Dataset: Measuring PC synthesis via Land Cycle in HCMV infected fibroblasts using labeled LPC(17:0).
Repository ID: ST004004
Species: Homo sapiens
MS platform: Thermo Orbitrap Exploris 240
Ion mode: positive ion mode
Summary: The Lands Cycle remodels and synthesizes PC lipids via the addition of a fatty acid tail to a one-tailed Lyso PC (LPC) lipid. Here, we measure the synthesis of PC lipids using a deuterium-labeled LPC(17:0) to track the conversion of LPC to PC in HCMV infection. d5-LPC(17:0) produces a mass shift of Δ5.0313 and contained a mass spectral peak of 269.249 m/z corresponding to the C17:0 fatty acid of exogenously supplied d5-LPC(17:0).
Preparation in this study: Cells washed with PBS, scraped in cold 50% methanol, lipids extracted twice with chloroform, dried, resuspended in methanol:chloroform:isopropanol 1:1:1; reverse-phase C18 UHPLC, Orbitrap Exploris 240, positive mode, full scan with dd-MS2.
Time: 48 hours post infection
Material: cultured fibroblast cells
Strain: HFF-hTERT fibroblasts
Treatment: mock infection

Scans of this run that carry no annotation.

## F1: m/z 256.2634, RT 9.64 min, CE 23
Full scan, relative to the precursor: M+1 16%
{256.2632, 100}

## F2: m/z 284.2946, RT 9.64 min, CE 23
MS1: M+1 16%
{284.2944, 100}

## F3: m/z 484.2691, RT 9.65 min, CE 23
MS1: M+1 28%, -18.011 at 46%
{65.9112, 5}
{70.8870, 6}
{89.0598, 8}
{94.9794, 6}
{111.9751, 5}
{118.0374, 5}
{133.0858, 6}
{191.0336, 6}
{228.9663, 8}
{309.8107, 6}
{371.1351, 7}
{399.1776, 17}
{467.3578, 7}
{484.2742, 100}

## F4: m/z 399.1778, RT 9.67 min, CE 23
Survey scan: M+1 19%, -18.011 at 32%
{81.0700, 1}
{116.1069, 1}
{134.1173, 2}
{202.0781, 2}
{203.0816, 1}
{380.3528, 1}
{399.1776, 100}

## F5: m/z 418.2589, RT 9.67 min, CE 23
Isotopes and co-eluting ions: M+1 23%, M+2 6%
{59.0867, 12}
{65.0935, 14}
{80.9258, 13}
{136.0405, 13}
{149.8548, 16}
{202.0778, 100}
{228.9634, 19}
{407.1078, 16}

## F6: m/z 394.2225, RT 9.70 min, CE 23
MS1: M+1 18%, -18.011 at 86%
{61.0483, 14}
{195.0049, 13}
{202.0779, 100}
{228.9641, 24}
{262.9295, 16}

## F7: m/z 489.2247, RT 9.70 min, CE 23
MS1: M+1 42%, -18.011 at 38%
{88.9783, 1}
{93.1027, 1}
{202.0779, 6}
{377.1890, 3}
{400.9845, 1}
{433.2489, 2}
{489.2254, 100}

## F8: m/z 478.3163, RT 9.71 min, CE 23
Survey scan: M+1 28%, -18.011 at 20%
{73.0065, 51}
{112.1343, 50}
{125.0663, 45}
{198.9280, 53}
{202.0894, 100}
{204.2293, 51}
{210.8170, 50}
{226.0064, 48}
{228.9708, 84}
{313.9753, 51}
{367.3157, 58}

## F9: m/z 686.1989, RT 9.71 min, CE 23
{167.0564, 7}
{221.0841, 10}
{225.0432, 7}
{239.0951, 12}
{341.0189, 8}
{343.0155, 9}
{355.0705, 33}
{356.0709, 18}
{357.0677, 36}
{359.0286, 21}
{360.0298, 15}
{361.0267, 25}
{429.0896, 37}
{430.0887, 30}
{431.0861, 100}
{464.7025, 6}
{643.5899, 7}
{686.2031, 11}

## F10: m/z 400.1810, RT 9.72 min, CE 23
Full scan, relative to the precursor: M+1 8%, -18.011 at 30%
{140.0975, 2}
{349.2922, 2}
{400.1812, 100}

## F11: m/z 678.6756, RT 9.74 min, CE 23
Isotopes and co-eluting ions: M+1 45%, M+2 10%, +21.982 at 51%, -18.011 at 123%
{138.1010, 35}
{184.0733, 46}
{211.0598, 37}
{264.2684, 87}
{266.7278, 34}
{505.8056, 42}
{652.5401, 38}
{660.6664, 100}

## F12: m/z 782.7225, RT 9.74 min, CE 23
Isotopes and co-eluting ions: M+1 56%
{87.1006, 9}
{102.1277, 100}
{146.9818, 15}
{184.0734, 93}
{202.0892, 15}
{207.9996, 7}
{317.9304, 7}
{366.7601, 7}
{436.0867, 7}
{464.9994, 6}
{599.4988, 42}
{723.4924, 54}
{724.4948, 13}
{726.2547, 8}
{741.5956, 8}
{745.5848, 7}

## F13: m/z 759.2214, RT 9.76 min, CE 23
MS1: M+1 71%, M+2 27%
{184.0733, 100}
{221.0841, 7}
{239.0949, 10}
{281.0511, 17}
{282.0521, 11}
{299.0621, 33}
{300.0612, 19}
{341.0187, 7}
{355.0696, 19}
{356.0708, 13}
{359.0280, 11}
{360.0294, 12}
{415.0379, 15}
{416.0366, 18}
{429.0874, 19}
{430.0884, 25}
{503.1090, 13}
{504.1066, 20}

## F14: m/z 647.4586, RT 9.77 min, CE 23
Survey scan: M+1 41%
{108.0513, 1}
{156.0176, 1}
{171.1421, 1}
{328.9760, 1}
{341.2807, 1}
{395.3574, 1}
{427.6707, 1}
{441.2915, 2}
{479.4123, 1}
{541.9023, 1}
{570.4795, 1}
{647.4572, 100}

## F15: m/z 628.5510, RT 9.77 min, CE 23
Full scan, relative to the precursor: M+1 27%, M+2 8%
{79.0484, 82}
{97.0692, 87}
{106.9331, 100}
{177.1133, 88}
{346.3061, 81}
{554.1143, 81}

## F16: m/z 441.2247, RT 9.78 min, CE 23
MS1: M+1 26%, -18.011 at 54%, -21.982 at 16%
{162.1187, 1}
{185.9123, 1}
{228.2677, 1}
{228.9581, 1}
{228.9710, 1}
{386.2764, 1}
{441.2243, 100}

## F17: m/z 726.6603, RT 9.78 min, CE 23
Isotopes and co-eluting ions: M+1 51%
{95.9200, 19}
{99.8982, 17}
{102.1279, 43}
{202.0893, 32}
{223.0210, 18}
{228.9707, 32}
{236.7811, 21}
{263.2095, 18}
{368.7979, 17}
{607.4453, 20}
{687.5510, 18}
{726.6666, 100}

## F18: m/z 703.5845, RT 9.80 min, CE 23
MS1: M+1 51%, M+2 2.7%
{184.0734, 2}
{703.5830, 100}

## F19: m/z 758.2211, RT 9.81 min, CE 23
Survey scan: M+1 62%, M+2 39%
{149.0449, 20}
{167.0554, 6}
{184.0733, 85}
{221.0839, 21}
{225.0426, 9}
{228.9602, 5}
{228.9721, 5}
{239.0949, 23}
{281.0510, 55}
{295.1036, 5}
{299.0617, 100}
{341.0192, 12}
{355.0698, 45}
{359.0282, 29}
{415.0367, 44}
{429.0885, 63}
{503.1078, 62}
{536.6689, 4}

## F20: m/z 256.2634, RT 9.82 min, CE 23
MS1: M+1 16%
{256.2631, 100}

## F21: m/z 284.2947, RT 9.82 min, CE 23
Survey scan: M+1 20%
{284.2944, 100}

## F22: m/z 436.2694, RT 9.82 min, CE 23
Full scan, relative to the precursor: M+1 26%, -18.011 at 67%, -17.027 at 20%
{97.0181, 41}
{98.0987, 46}
{179.8397, 43}
{202.0893, 100}

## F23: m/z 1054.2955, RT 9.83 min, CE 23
{149.0448, 13}
{167.0552, 3}
{221.0845, 30}
{225.0433, 12}
{239.0947, 21}
{281.0510, 23}
{295.1025, 11}
{299.0616, 40}
{313.1140, 4}
{341.0175, 9}
{355.0698, 100}
{356.0722, 3}
{359.0282, 19}
{369.1226, 3}
{373.0808, 3}
{415.0362, 20}
{429.0888, 36}
{503.1069, 15}

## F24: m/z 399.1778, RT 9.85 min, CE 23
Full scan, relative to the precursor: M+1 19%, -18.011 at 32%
{57.0697, 1}
{81.0699, 1}
{116.1070, 1}
{127.1116, 1}
{134.1175, 2}
{380.3516, 1}
{381.3548, 1}
{399.1774, 100}

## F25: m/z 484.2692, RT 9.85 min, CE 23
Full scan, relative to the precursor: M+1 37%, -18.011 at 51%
{68.0228, 4}
{89.0596, 5}
{99.9863, 5}
{122.8800, 4}
{133.0860, 4}
{147.8212, 6}
{202.0658, 8}
{211.8884, 5}
{326.0565, 5}
{399.1790, 10}
{467.3589, 6}
{484.2746, 100}

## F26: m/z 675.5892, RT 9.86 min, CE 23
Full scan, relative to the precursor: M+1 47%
{93.0668, 2}
{182.2248, 3}
{228.9662, 4}
{427.4264, 2}
{580.6258, 2}
{675.5926, 100}

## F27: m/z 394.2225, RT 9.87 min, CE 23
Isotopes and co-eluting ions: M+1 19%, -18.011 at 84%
{62.0948, 47}
{74.8862, 48}
{127.0158, 46}
{129.0307, 60}
{144.0613, 51}
{202.0893, 100}
{211.2011, 57}
{228.9632, 97}
{383.7585, 49}

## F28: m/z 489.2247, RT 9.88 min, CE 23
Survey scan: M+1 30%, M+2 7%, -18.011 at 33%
{53.0037, 1}
{61.0192, 1}
{92.9828, 1}
{158.1708, 1}
{182.0095, 1}
{228.9688, 1}
{256.2385, 1}
{377.1886, 2}
{386.2444, 1}
{433.2509, 3}
{489.2251, 100}

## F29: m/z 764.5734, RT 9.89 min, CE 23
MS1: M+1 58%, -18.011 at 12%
{85.1013, 3}
{102.1277, 100}
{123.0777, 2}
{136.9574, 2}
{140.0117, 2}
{184.0735, 3}
{228.9661, 3}
{289.8993, 3}
{458.3059, 2}
{463.0495, 2}
{467.3717, 2}
{491.3739, 3}
{551.3271, 6}
{607.3907, 12}
{610.5933, 2}
{663.4528, 22}

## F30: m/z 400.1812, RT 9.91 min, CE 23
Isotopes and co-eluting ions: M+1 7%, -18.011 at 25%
{228.9612, 2}
{400.1811, 100}

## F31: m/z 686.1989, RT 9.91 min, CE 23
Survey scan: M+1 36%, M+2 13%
{73.0470, 10}
{91.0573, 8}
{202.0893, 14}
{221.0843, 10}
{225.0441, 9}
{341.0173, 9}
{343.0171, 13}
{355.0706, 30}
{356.0701, 12}
{357.0682, 34}
{359.0282, 19}
{360.0289, 10}
{361.0267, 18}
{429.0884, 41}
{430.0887, 45}
{431.0864, 100}
{643.5871, 10}
{686.2021, 15}

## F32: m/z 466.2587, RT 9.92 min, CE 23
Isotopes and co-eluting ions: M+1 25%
{202.0776, 100}
{203.0842, 20}
{225.9045, 17}
{265.9079, 19}

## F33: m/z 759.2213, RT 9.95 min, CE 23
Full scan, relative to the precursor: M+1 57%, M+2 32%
{149.0449, 9}
{184.0734, 100}
{202.0776, 20}
{221.0843, 8}
{281.0505, 20}
{282.0524, 10}
{299.0620, 36}
{300.0628, 26}
{355.0702, 15}
{356.0705, 11}
{359.0288, 19}
{360.0293, 7}
{415.0378, 10}
{416.0377, 16}
{429.0878, 22}
{430.0895, 22}
{503.1070, 10}
{504.1083, 27}

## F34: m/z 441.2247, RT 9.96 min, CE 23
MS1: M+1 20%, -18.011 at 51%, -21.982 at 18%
{55.9715, 1}
{97.9460, 1}
{202.0779, 3}
{203.1571, 1}
{228.9710, 1}
{290.2923, 1}
{338.7961, 1}
{408.0727, 1}
{441.2245, 100}

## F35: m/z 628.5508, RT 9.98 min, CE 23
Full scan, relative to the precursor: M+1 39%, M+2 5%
{453.7636, 100}

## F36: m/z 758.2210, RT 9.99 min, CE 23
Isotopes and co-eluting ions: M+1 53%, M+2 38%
{149.0451, 12}
{167.0555, 7}
{184.0732, 75}
{221.0838, 21}
{225.0428, 12}
{228.9624, 5}
{239.0946, 19}
{281.0512, 42}
{295.1029, 10}
{299.0616, 100}
{299.0817, 7}
{341.0185, 12}
{355.0696, 46}
{359.0281, 34}
{415.0369, 36}
{429.0883, 60}
{503.1064, 53}
{758.2194, 7}

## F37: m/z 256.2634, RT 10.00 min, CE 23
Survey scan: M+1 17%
{256.2632, 100}

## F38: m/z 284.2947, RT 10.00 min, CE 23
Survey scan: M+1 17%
{284.2943, 100}

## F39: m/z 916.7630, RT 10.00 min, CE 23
{202.0893, 13}
{223.0644, 17}
{228.9675, 12}
{281.0517, 19}
{285.0102, 10}
{297.0825, 10}
{299.0616, 28}
{355.0703, 100}
{356.0703, 44}
{357.0687, 18}
{359.0293, 18}
{371.1018, 35}
{372.1032, 12}
{373.1012, 8}
{429.0892, 41}
{430.0892, 15}
{431.0872, 11}
{881.7696, 8}

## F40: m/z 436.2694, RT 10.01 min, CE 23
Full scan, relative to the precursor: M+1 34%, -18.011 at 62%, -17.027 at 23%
{103.9917, 57}
{125.8787, 64}
{202.0893, 100}
{228.9636, 90}
{352.6868, 59}
{398.8244, 62}

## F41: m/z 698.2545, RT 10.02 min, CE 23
{102.1278, 22}
{143.0546, 13}
{167.9179, 13}
{198.9746, 14}
{207.2270, 14}
{239.0959, 14}
{244.9793, 12}
{263.2500, 12}
{289.6913, 18}
{295.1029, 22}
{397.3321, 43}
{401.2162, 12}
{425.3637, 37}
{453.3946, 29}
{461.3286, 24}
{481.4236, 42}
{509.4563, 100}
{537.4868, 59}

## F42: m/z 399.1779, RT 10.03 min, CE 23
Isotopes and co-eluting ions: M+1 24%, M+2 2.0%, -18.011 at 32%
{57.0698, 1}
{116.1069, 1}
{127.1116, 1}
{134.1176, 2}
{155.1433, 1}
{380.3526, 1}
{381.3561, 1}
{399.1773, 100}

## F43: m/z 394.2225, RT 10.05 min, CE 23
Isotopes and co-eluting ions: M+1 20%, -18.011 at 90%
{154.0160, 53}
{159.9538, 55}
{202.0893, 100}

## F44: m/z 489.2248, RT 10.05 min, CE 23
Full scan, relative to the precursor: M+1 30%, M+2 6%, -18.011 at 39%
{203.1451, 1}
{210.0204, 1}
{366.8450, 1}
{377.1875, 2}
{387.3861, 1}
{433.2514, 2}
{489.2250, 100}

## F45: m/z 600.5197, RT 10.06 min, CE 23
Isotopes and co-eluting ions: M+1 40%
{128.9909, 67}
{133.0861, 100}
{598.6948, 78}

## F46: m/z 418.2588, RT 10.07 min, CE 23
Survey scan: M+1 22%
{51.0562, 70}
{74.0715, 76}
{92.9932, 64}
{112.9856, 68}
{146.0946, 71}
{202.0893, 100}
{228.8062, 66}
{418.2567, 87}

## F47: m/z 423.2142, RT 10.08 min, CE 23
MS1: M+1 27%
{87.0364, 1}
{89.0597, 2}
{183.0086, 1}
{228.9633, 2}
{423.2138, 100}

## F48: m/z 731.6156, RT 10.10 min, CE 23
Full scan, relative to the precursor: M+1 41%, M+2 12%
{184.0736, 2}
{731.6149, 100}

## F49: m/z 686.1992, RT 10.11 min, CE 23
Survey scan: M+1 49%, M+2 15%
{149.0453, 8}
{189.2085, 7}
{221.0845, 14}
{223.0793, 9}
{239.0944, 8}
{341.0202, 9}
{355.0704, 25}
{356.0720, 11}
{357.0681, 35}
{359.0273, 27}
{360.0284, 13}
{361.0262, 25}
{370.3850, 7}
{429.0886, 44}
{430.0881, 32}
{431.0866, 100}
{581.1530, 7}
{686.2015, 13}

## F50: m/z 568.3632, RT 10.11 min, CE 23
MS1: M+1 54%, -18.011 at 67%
{69.9888, 51}
{93.0470, 50}
{134.1579, 58}
{141.0231, 53}
{195.1620, 50}
{202.0894, 94}
{208.8531, 59}
{238.9514, 54}
{269.7959, 54}
{302.2441, 54}
{312.1638, 61}
{378.7363, 52}
{483.2739, 100}

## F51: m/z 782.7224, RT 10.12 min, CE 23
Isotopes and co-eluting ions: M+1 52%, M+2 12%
{102.1277, 100}
{114.9371, 8}
{146.9821, 18}
{184.0735, 87}
{228.9657, 16}
{253.7456, 8}
{379.2959, 10}
{565.7039, 8}
{599.5026, 28}
{600.5061, 13}
{660.3853, 9}
{723.4897, 46}

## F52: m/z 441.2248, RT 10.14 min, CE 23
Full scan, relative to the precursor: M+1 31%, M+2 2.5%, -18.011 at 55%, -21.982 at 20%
{89.0276, 1}
{148.1725, 1}
{155.1822, 1}
{204.1405, 1}
{206.2061, 1}
{228.9627, 2}
{284.9073, 1}
{295.3263, 1}
{441.2243, 100}

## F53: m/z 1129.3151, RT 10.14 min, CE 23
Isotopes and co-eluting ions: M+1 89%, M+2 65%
{149.0450, 17}
{221.0844, 46}
{222.0859, 9}
{225.0431, 22}
{239.0948, 35}
{281.0510, 26}
{295.1030, 16}
{299.0617, 41}
{300.0623, 11}
{341.0182, 10}
{355.0697, 100}
{356.0701, 39}
{357.0674, 26}
{359.0280, 25}
{415.0368, 17}
{429.0882, 54}
{430.0888, 29}
{431.0865, 27}

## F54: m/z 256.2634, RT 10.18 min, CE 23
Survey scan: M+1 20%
{256.2631, 100}

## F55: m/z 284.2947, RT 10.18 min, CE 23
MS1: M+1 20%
{284.2945, 100}

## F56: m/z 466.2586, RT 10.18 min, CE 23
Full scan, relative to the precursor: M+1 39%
{56.0101, 92}
{65.9362, 89}
{66.9474, 97}
{84.9497, 82}
{162.0492, 99}
{169.9245, 89}
{407.6867, 100}

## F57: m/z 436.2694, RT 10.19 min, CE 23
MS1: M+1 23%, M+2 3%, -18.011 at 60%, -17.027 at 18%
{56.0188, 17}
{59.9732, 16}
{202.0776, 100}
{203.0805, 21}
{404.4459, 16}

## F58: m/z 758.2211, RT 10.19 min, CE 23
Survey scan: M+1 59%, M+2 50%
{149.0452, 15}
{167.0558, 8}
{184.0734, 64}
{202.0780, 28}
{221.0841, 22}
{225.0434, 13}
{239.0952, 17}
{281.0509, 51}
{295.1049, 7}
{299.0618, 100}
{341.0182, 18}
{355.0698, 41}
{359.0284, 49}
{415.0363, 38}
{429.0888, 65}
{503.1084, 47}
{563.0770, 6}
{758.2217, 9}

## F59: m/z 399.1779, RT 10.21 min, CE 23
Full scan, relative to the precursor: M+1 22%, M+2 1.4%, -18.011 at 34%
{57.0699, 1}
{81.0698, 1}
{116.1072, 1}
{127.1117, 1}
{134.1176, 2}
{202.0779, 2}
{380.3529, 1}
{381.3550, 1}
{399.1777, 100}

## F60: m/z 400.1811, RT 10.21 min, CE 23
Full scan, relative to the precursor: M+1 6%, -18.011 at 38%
{134.1176, 2}
{202.0774, 8}
{212.7744, 1}
{228.9680, 3}
{400.1812, 100}

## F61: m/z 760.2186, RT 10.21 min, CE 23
{184.0734, 100}
{202.0780, 7}
{281.0518, 4}
{299.0616, 8}
{300.0626, 3}
{301.0594, 3}
{355.0703, 4}
{357.0684, 3}
{359.0283, 3}
{361.0258, 2}
{415.0378, 3}
{416.0386, 2}
{417.0355, 4}
{429.0896, 3}
{430.0906, 2}
{431.0873, 5}
{503.1089, 2}
{505.1057, 4}

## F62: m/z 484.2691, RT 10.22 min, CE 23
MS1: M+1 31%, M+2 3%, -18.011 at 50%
{75.9177, 4}
{118.1491, 5}
{133.0856, 6}
{139.9803, 5}
{167.2178, 4}
{177.1133, 7}
{202.0779, 37}
{203.0811, 6}
{257.2961, 4}
{262.7426, 5}
{393.2552, 5}
{399.1782, 10}
{484.2746, 100}

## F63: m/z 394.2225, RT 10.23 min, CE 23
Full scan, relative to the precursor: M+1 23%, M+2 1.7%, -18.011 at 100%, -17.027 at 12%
{52.3029, 65}
{54.6710, 81}
{58.0339, 68}
{59.6255, 77}
{79.4154, 100}
{104.8977, 78}
{107.5951, 68}
{117.3386, 81}
{121.2921, 77}
{123.2128, 76}
{131.6447, 88}
{135.7561, 71}
{142.3137, 73}
{160.5181, 77}
{167.3971, 65}
{220.6414, 72}

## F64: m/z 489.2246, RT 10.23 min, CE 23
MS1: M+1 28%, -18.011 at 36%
{83.9018, 1}
{104.0008, 1}
{109.9343, 1}
{171.9904, 1}
{202.0894, 2}
{228.9642, 2}
{371.9659, 1}
{377.1868, 2}
{394.3025, 1}
{396.0534, 1}
{400.9855, 1}
{433.2497, 2}
{489.2251, 100}

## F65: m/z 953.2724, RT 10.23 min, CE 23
{184.0736, 15}
{223.0636, 15}
{228.9658, 11}
{249.8031, 11}
{285.0084, 12}
{299.0617, 32}
{355.0695, 100}
{356.0703, 31}
{357.0666, 11}
{359.0282, 22}
{371.1015, 41}
{372.1000, 11}
{429.0891, 31}
{430.0888, 13}
{474.2979, 9}
{561.6858, 9}
{681.6567, 10}
{758.9268, 13}

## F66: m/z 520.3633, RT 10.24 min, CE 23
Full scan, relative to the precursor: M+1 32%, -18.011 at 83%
{66.0621, 38}
{69.0411, 45}
{79.8939, 40}
{81.0524, 41}
{103.0625, 42}
{202.0659, 100}
{232.0783, 45}
{252.0005, 42}

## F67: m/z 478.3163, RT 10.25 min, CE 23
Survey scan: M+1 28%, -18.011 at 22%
{56.9442, 82}
{122.0953, 85}
{136.8610, 100}
{199.7767, 83}
{235.0201, 81}
{243.8738, 82}

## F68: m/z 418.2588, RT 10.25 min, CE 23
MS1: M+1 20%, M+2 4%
{117.1347, 71}
{228.9679, 100}
{352.3006, 87}

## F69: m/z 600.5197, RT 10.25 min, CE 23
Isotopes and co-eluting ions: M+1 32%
{89.0600, 49}
{126.8439, 47}
{181.8836, 51}
{202.0894, 100}
{264.0935, 49}
{269.2305, 46}
{336.2223, 59}
{516.5836, 47}
{518.9301, 47}
{539.8676, 50}
{565.2159, 48}

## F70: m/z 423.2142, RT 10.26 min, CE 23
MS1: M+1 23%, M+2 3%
{158.1862, 1}
{216.9753, 1}
{228.9673, 2}
{236.1537, 1}
{255.9780, 1}
{308.1584, 1}
{380.1569, 1}
{423.2138, 100}

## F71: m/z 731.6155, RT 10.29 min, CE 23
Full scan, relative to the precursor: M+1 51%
{184.0737, 1}
{731.6146, 100}

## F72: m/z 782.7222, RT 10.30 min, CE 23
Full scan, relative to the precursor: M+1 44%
{102.1276, 81}
{116.8416, 11}
{120.0169, 11}
{184.0732, 100}
{228.9654, 19}
{314.3666, 12}
{599.5012, 48}
{723.4924, 47}

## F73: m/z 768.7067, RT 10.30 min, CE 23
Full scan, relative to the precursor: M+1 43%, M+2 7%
{89.1239, 37}
{98.1126, 31}
{184.0738, 100}
{187.1883, 34}
{282.1435, 34}
{295.7627, 39}
{426.9539, 35}
{491.8879, 41}
{682.3199, 39}

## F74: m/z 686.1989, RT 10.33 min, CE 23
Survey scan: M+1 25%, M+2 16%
{130.8634, 6}
{221.0848, 8}
{228.9638, 11}
{341.0177, 10}
{343.0150, 8}
{355.0699, 26}
{356.0711, 10}
{357.0685, 22}
{359.0288, 18}
{360.0284, 12}
{361.0269, 24}
{389.2898, 7}
{429.0891, 52}
{430.0899, 39}
{431.0862, 100}
{490.4018, 6}
{643.5897, 6}
{686.1995, 12}
